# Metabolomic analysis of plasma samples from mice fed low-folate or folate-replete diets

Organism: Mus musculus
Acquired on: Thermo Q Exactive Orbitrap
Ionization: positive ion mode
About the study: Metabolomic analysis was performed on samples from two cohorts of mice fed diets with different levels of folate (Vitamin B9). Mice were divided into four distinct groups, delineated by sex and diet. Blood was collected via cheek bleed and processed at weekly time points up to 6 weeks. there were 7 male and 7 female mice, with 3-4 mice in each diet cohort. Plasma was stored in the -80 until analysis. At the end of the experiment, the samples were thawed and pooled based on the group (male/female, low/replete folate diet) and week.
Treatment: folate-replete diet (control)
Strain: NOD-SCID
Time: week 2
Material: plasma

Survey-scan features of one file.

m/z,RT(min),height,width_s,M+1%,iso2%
137.004,6.13,1.6e5,14,-,-
370.355,6.13,1.5e5,29,-,-
210.079,6.13,1.4e5,34,-,-
815.632,6.13,1.4e5,6,-,-
87.175,6.13,1.3e5,8,-,-
280.121,6.13,1.2e5,6,-,-
183.083,6.13,1.1e5,8,-,-
118.052,6.15,9.1e5,6,-,-
734.568,6.15,4.6e5,43,-,-
133.099,6.15,4.0e5,14,-,-
173.129,6.15,3.5e5,13,-,-
748.272,6.15,3.3e5,15,-,-
91.107,6.15,2.8e5,14,-,-
87.093,6.15,1.9e5,13,-,-
137.003,6.15,1.8e5,14,-,-
86.951,6.15,1.8e5,32,-,-
90.066,6.15,1.7e5,14,-,-
109.076,6.15,1.1e5,34,-,-
159.028,6.17,3.8e5,15,-,-
132.098,6.17,3.4e5,13,-,-
833.587,6.17,3.4e5,51,78,-
118.099,6.17,3.3e5,11,-,-
118.094,6.17,3.1e5,9,-,-
84.508,6.17,2.5e5,15,-,-
86.093,6.17,2.4e5,7,-,-
118.071,6.17,2.4e5,14,-,-
118.074,6.17,1.7e5,8,-,-
774.596,6.17,1.7e5,12,-,-
422.184,6.17,1.7e5,16,-,-
521.329,6.17,1.6e5,7,-,-
227.103,6.17,1.5e5,28,-,-
138.043,6.19,8.6e5,15,-,-
428.204,6.19,8.1e5,18,-,-
828.082,6.19,8.0e5,33,-,-
502.158,6.19,3.8e5,18,-,-
400.182,6.19,2.1e5,9,-,-
74.087,6.19,2.1e5,15,-,-
537.168,6.19,2.0e5,9,-,-
86.117,6.19,1.9e5,15,-,-
171.138,6.19,1.7e5,11,-,-
89.618,6.19,1.5e5,9,-,-
332.096,6.21,4.6e5,14,-,-
158.118,6.21,4.5e5,42,-,-
291.155,6.21,4.2e5,22,-,-
155.107,6.21,3.6e5,41,-,-
110.071,6.21,2.5e5,27,-,-
126.074,6.21,2.4e5,72,-,-
87.511,6.21,2.0e5,30,-,-
837.614,6.21,2.0e5,43,-,-
290.269,6.21,1.8e5,28,-,-
203.103,6.21,1.7e5,14,-,-
165.088,6.21,1.4e5,25,-,-
186.076,6.21,1.3e5,16,-,-
87.175,6.21,1.3e5,12,-,-
173.137,6.21,9.8e4,27,-,-
747.270,6.23,5.7e5,16,-,-
185.165,6.23,2.9e5,27,-,-
105.954,6.23,2.9e5,105,-,-
221.035,6.23,2.4e5,13,-,-
232.129,6.23,2.4e5,22,-,-
90.066,6.23,1.7e5,28,-,-
754.287,6.23,1.4e5,13,-,-
362.138,6.23,1.3e5,23,-,-
90.177,6.23,9.8e4,16,-,-
118.051,6.25,8.3e5,8,-,-
148.060,6.25,4.4e5,13,-,-
128.071,6.25,2.9e5,21,-,-
614.180,6.25,1.9e5,20,-,-
288.192,6.25,1.5e5,22,-,-
88.039,6.25,1.2e5,13,-,-
88.076,6.27,8.9e5,75,-,-
134.081,6.27,5.0e5,15,-,-
329.005,6.27,3.7e5,23,-,-
804.550,6.29,2.6e5,47,-,-
212.011,6.29,2.1e5,11,-,-
84.081,6.29,2.0e5,41,-,-
733.254,6.29,2.0e5,9,-,-
74.096,6.29,1.9e5,38,-,-
421.200,6.29,1.9e5,7,-,-
156.138,6.29,1.7e5,15,-,-
199.181,6.31,3.7e5,26,-,-
757.555,6.31,2.7e5,22,-,-
215.103,6.31,2.2e5,25,-,-
171.077,6.31,1.6e5,7,-,-
420.319,6.33,3.7e5,399,-,-
833.423,6.33,2.6e5,22,-,-
520.340,6.33,2.2e5,29,-,-
150.009,6.33,2.2e5,17,-,-
219.098,6.33,1.4e5,11,-,-
194.023,6.33,1.2e5,12,-,-
272.151,6.33,1.2e5,12,-,-
114.091,6.35,9.9e5,154,-,-
813.618,6.35,6.4e5,101,45,-
188.091,6.35,2.2e5,20,-,-
205.087,6.37,8.8e5,10,-,-
101.060,6.37,7.0e5,146,-,-
142.065,6.37,6.9e5,8,-,-
188.004,6.37,6.4e5,15,-,-
253.007,6.37,4.1e5,15,-,-
211.980,6.37,3.8e5,15,-,-
87.026,6.37,3.7e5,13,-,-
157.072,6.37,2.6e5,18,-,-
828.550,6.37,2.5e5,9,-,-
396.168,6.37,2.0e5,12,-,-
125.000,6.37,1.8e5,60,-,-
166.053,6.37,1.5e5,19,-,-
84.620,6.37,1.5e5,6,-,-
117.057,6.39,8.2e5,9,14,-
140.044,6.39,6.7e5,15,-,-
207.104,6.39,5.7e5,18,-,-
155.075,6.39,3.7e5,9,-,-
205.019,6.39,3.3e5,13,-,-
146.081,6.39,3.1e5,10,-,-
134.031,6.39,3.0e5,14,-,-
111.059,6.39,2.7e5,7,-,-
212.014,6.39,2.3e5,46,-,-
144.044,6.39,2.2e5,16,-,-
766.229,6.39,2.1e5,15,-,-
745.218,6.39,2.0e5,18,-,-
91.040,6.39,1.8e5,10,-,-
89.038,6.39,1.1e5,15,-,-
115.054,6.41,6.0e5,8,-,-
74.023,6.41,3.0e5,8,-,-
84.396,6.41,2.7e5,26,-,-
265.155,6.41,2.7e5,19,-,-
81.045,6.41,2.3e5,14,-,-
267.134,6.41,2.3e5,20,-,-
250.064,6.41,1.5e5,15,-,-
107.065,6.42,4.7e5,14,-,-
151.055,6.42,2.8e5,15,-,-
732.553,6.42,2.6e5,19,64,-
773.586,6.42,2.5e5,30,-,-
814.687,6.42,2.4e5,26,-,-
771.240,6.42,2.3e5,19,-,-
133.072,6.42,2.2e5,14,-,-
283.140,6.42,1.4e5,7,-,-
96.064,6.42,1.2e5,16,-,-
765.226,6.44,4.0e5,23,-,-
496.340,6.44,3.1e5,58,-,-
108.060,6.44,2.1e5,12,-,-
460.149,6.44,1.9e5,20,-,-
255.005,6.44,1.9e5,12,-,-
136.062,6.44,1.7e5,9,-,-
759.606,6.44,1.6e5,8,-,-
475.133,6.44,1.6e5,11,-,-
245.150,6.44,1.6e5,14,-,-
91.054,6.44,1.6e5,16,-,-
156.124,6.44,1.4e5,12,-,-
89.618,6.44,1.2e5,20,-,-
206.095,6.46,7.1e5,15,-,-
189.067,6.46,6.7e5,18,-,-
212.084,6.46,6.4e5,25,-,-
836.608,6.46,5.2e5,36,-,-
176.128,6.46,3.0e5,14,-,-
431.169,6.46,2.6e5,14,-,-
84.508,6.46,2.5e5,20,-,-
318.125,6.46,2.3e5,19,-,-
421.200,6.46,2.1e5,12,-,-
735.571,6.46,1.9e5,55,-,-
86.951,6.46,1.7e5,27,-,-
259.020,6.46,1.4e5,14,-,-
163.076,6.46,1.3e5,21,-,-
142.065,6.48,8.0e5,7,-,-
160.076,6.48,7.3e5,19,-,-
416.184,6.48,7.0e5,19,-,-
248.170,6.48,3.2e5,278,-,-
283.074,6.48,2.4e5,23,-,-
262.176,6.48,2.2e5,15,-,-
158.077,6.48,2.0e5,14,-,-
117.070,6.48,1.7e5,13,-,-
84.620,6.48,1.4e5,12,-,-
155.045,6.50,8.4e5,27,-,-
904.590,6.50,1.7e5,14,-,-
422.184,6.50,1.4e5,27,-,-
87.175,6.50,1.2e5,5,-,-
159.095,6.50,1.1e5,6,-,-
151.112,6.50,1.0e5,12,-,-
205.021,6.52,2.3e5,9,-,-
811.666,6.52,2.0e5,16,-,-
800.615,6.52,1.5e5,50,-,-
217.107,6.52,1.5e5,41,-,-
434.334,6.52,1.3e5,51,-,-
154.086,6.52,1.1e5,26,-,-
282.120,6.54,9.2e5,21,16,-
142.086,6.54,2.2e5,35,-,-
80.049,6.54,1.3e5,8,-,-
815.633,6.54,1.2e5,9,-,-
90.177,6.54,1.1e5,11,-,-
279.134,6.54,1.0e5,8,-,-
353.207,6.54,1.0e5,6,-,-
212.177,6.56,3.2e5,46,-,-
187.108,6.56,3.0e5,19,-,-
218.175,6.56,2.3e5,9,-,-
362.138,6.56,1.3e5,8,-,-
384.221,6.58,1.4e5,42,-,-
447.347,6.58,1.1e5,15,-,-
87.044,6.58,8.6e4,9,-,-
203.103,6.58,8.3e4,8,-,-
312.111,6.60,5.7e5,16,-,-
326.844,6.60,2.1e5,41,-,-
158.081,6.60,1.6e5,35,-,-
272.150,6.60,1.5e5,22,-,-
334.093,6.60,1.4e5,11,-,-
312.120,6.60,1.4e5,11,-,-
265.035,6.60,1.3e5,21,-,-
226.180,6.60,1.2e5,15,-,-
393.177,6.60,1.2e5,13,-,-
144.102,6.60,1.2e5,11,-,-
747.270,6.60,1.1e5,17,-,-
168.113,6.60,8.1e4,11,-,-
252.109,6.60,7.5e4,11,-,-
237.911,6.62,4.5e5,38,-,-
203.139,6.62,1.6e5,13,-,-
212.072,6.62,1.4e5,19,-,-
434.039,6.62,1.2e5,8,-,-
251.000,6.62,1.1e5,20,-,-
423.183,6.64,2.9e5,34,-,-
111.055,6.64,2.5e5,87,-,-
359.229,6.64,1.9e5,20,-,-
168.066,6.64,1.3e5,40,-,-
413.778,6.64,9.7e4,9,-,-
123.092,6.64,9.7e4,31,-,-
169.097,6.64,8.0e4,6,-,-
193.159,6.64,7.6e4,8,-,-
194.129,6.66,6.5e5,16,-,-
144.066,6.66,3.8e5,18,-,-
215.094,6.66,3.5e5,75,-,-
222.097,6.66,1.9e5,18,-,-
805.554,6.66,1.4e5,14,-,-
229.118,6.66,1.4e5,11,-,-
833.758,6.66,1.3e5,11,-,-
705.581,6.66,1.1e5,11,-,-
731.605,6.66,1.1e5,13,-,-
186.113,6.66,8.9e4,11,-,-
214.099,6.68,8.4e5,84,-,-
324.845,6.68,4.3e5,40,-,-
204.087,6.68,4.0e5,16,-,-
322.847,6.68,3.6e5,40,-,-
126.055,6.68,2.7e5,15,-,-
199.064,6.68,2.3e5,13,-,-
214.144,6.68,2.0e5,21,-,-
171.077,6.68,1.4e5,17,-,-
192.888,6.68,1.4e5,31,-,-
196.072,6.70,9.5e5,14,-,-
212.087,6.70,7.7e5,61,-,-
487.178,6.70,6.1e5,9,-,-
455.180,6.70,4.3e5,14,28,-
172.060,6.70,3.7e5,14,-,-
212.015,6.70,3.2e5,27,-,-
497.134,6.70,2.5e5,21,-,-
240.142,6.70,1.5e5,38,-,-
185.165,6.70,1.4e5,12,-,-
136.062,6.70,1.3e5,11,-,-
128.082,6.70,1.0e5,7,-,-
276.196,6.72,4.4e5,99,-,-
130.061,6.72,2.6e5,9,-,-
186.076,6.72,2.3e5,21,-,-
519.116,6.72,1.7e5,24,-,-
212.897,6.72,1.4e5,22,-,-
245.161,6.72,1.4e5,14,-,-
192.087,6.72,9.5e4,9,-,-
192.131,6.72,8.2e4,8,-,-
212.106,6.74,6.9e5,32,-,-
150.112,6.74,3.0e5,12,-,-
125.107,6.74,2.1e5,38,-,-
161.092,6.74,1.4e5,22,-,-
318.191,6.74,1.4e5,19,-,-
396.916,6.74,1.1e5,12,-,-
140.082,6.74,1.0e5,20,-,-
353.207,6.74,9.9e4,28,-,-
173.137,6.74,9.1e4,14,-,-
226.108,6.74,8.6e4,11,-,-
167.034,6.74,8.5e4,14,-,-
239.139,6.76,8.5e5,100,-,-
266.075,6.76,6.0e5,13,-,-
322.187,6.76,4.8e5,19,-,-
211.069,6.76,4.6e5,13,-,-
224.113,6.76,1.3e5,21,-,-
182.067,6.76,1.2e5,12,-,-
172.153,6.76,1.2e5,20,-,-
170.118,6.76,1.0e5,14,-,-
228.134,6.78,4.1e5,15,-,-
186.124,6.78,3.5e5,69,-,-
244.079,6.78,3.1e5,31,-,-
166.107,6.78,2.9e5,14,-,-
327.116,6.78,2.9e5,19,-,-
140.118,6.78,2.2e5,45,-,-
315.166,6.78,2.1e5,15,-,-
126.066,6.78,1.9e5,44,-,-
210.899,6.78,1.9e5,42,-,-
147.076,6.78,1.6e5,21,-,-
190.050,6.78,1.5e5,45,-,-
774.597,6.78,1.2e5,13,-,-
89.618,6.78,1.0e5,5,-,-
84.620,6.78,9.6e4,11,-,-
194.085,6.80,7.8e5,53,-,-
383.217,6.80,6.4e5,103,-,-
119.016,6.80,6.2e5,13,-,-
365.207,6.80,3.9e5,53,-,-
231.143,6.80,1.6e5,61,-,-
139.066,6.80,1.5e5,13,-,-
237.087,6.80,1.1e5,14,-,-
212.128,6.80,1.0e5,15,-,-
173.129,6.80,9.2e4,12,-,-
200.103,6.80,8.2e4,15,-,-
139.095,6.82,4.5e5,12,-,-
257.149,6.82,2.8e5,61,-,-
113.107,6.82,2.0e5,19,-,-
789.197,6.82,1.4e5,9,-,-
149.060,6.82,1.2e5,40,-,-
396.168,6.82,1.2e5,8,-,-
156.138,6.82,1.1e5,34,-,-
815.632,6.82,9.6e4,8,-,-
212.060,6.82,8.5e4,26,-,-
139.006,6.84,7.7e5,12,-,-
213.094,6.84,5.5e5,77,-,-
213.123,6.84,4.2e5,75,-,-
139.059,6.84,3.2e5,12,-,-
729.368,6.84,2.8e5,27,81,-
332.929,6.84,2.4e5,15,-,-
84.508,6.84,2.0e5,20,-,-
339.014,6.84,2.0e5,9,-,-
369.008,6.84,1.7e5,14,-,-
364.053,6.84,1.7e5,13,-,-
148.061,6.84,1.4e5,14,-,-
189.149,6.84,1.4e5,59,-,-
154.044,6.84,1.4e5,38,-,-
199.169,6.84,1.2e5,42,-,-
261.121,6.84,1.2e5,22,-,-
99.055,6.84,1.0e5,32,-,-
354.156,6.86,6.9e5,9,-,-
927.016,6.86,4.1e5,8,-,-
359.112,6.86,2.9e5,8,-,-
876.661,6.86,2.8e5,9,-,-
405.199,6.86,2.2e5,28,-,-
212.174,6.86,2.2e5,9,-,-
147.984,6.86,2.1e5,84,-,-
139.039,6.86,1.8e5,13,-,-
290.035,6.86,1.8e5,12,-,-
227.064,6.86,1.7e5,12,-,-
87.511,6.86,1.6e5,18,-,-
100.112,6.86,1.3e5,16,-,-
353.160,6.86,1.3e5,8,-,-
247.129,6.86,1.0e5,7,-,-
211.169,6.86,8.6e4,18,-,-
286.076,6.87,7.2e5,14,-,-
241.998,6.87,6.6e5,13,-,-
103.955,6.87,5.8e5,73,-,-
291.031,6.87,5.6e5,13,-,-
121.966,6.87,4.9e5,102,-,-
114.055,6.87,4.7e5,15,-,-
134.081,6.87,3.2e5,14,-,-
86.060,6.87,3.0e5,54,-,-
330.931,6.87,2.8e5,14,-,-
243.997,6.87,2.8e5,13,-,-
129.066,6.87,2.0e5,32,-,-
256.129,6.87,1.7e5,14,-,-
285.079,6.87,1.7e5,11,-,-
615.183,6.87,1.4e5,47,-,-
134.060,6.87,1.2e5,15,-,-
97.040,6.87,1.2e5,18,-,-
163.075,6.87,1.0e5,17,-,-
192.131,6.87,9.5e4,14,-,-
524.216,6.87,7.9e4,8,-,-
754.217,6.89,5.2e5,12,54,-
367.150,6.89,5.0e5,14,-,-
188.128,6.89,4.7e5,14,-,-
93.044,6.89,3.9e5,13,-,-
180.077,6.89,2.9e5,13,-,-
123.964,6.89,2.9e5,56,-,-
212.109,6.89,2.4e5,22,-,-
109.101,6.89,2.3e5,47,-,-
286.153,6.89,1.4e5,15,-,-
157.097,6.89,1.4e5,20,-,-
217.068,6.89,1.4e5,16,-,-
246.134,6.89,1.1e5,14,-,-
126.103,6.91,6.4e5,143,-,-
159.076,6.91,4.5e5,16,-,-
302.121,6.91,4.0e5,13,-,-
94.052,6.91,1.9e5,11,-,-
205.138,6.91,1.2e5,14,-,-
208.191,6.91,1.1e5,26,-,-
107.070,6.91,9.3e4,11,-,-
701.557,6.91,8.9e4,18,-,-
201.087,6.93,6.7e5,15,-,-
194.118,6.93,4.2e5,101,-,-
240.095,6.93,3.7e5,16,-,-
400.244,6.93,3.0e5,76,-,-
139.063,6.93,1.9e5,12,-,-
290.269,6.93,1.7e5,80,-,-
194.886,6.93,1.4e5,31,-,-
180.102,6.93,1.2e5,22,-,-
245.149,6.93,1.1e5,8,-,-
277.199,6.93,1.0e5,9,-,-
205.118,6.93,9.2e4,6,-,-
187.058,6.95,9.8e5,11,-,-
141.051,6.95,1.0e5,11,-,-
478.146,6.95,9.1e4,9,-,-
245.077,6.97,3.8e5,12,-,-
74.024,6.97,3.7e5,13,-,-
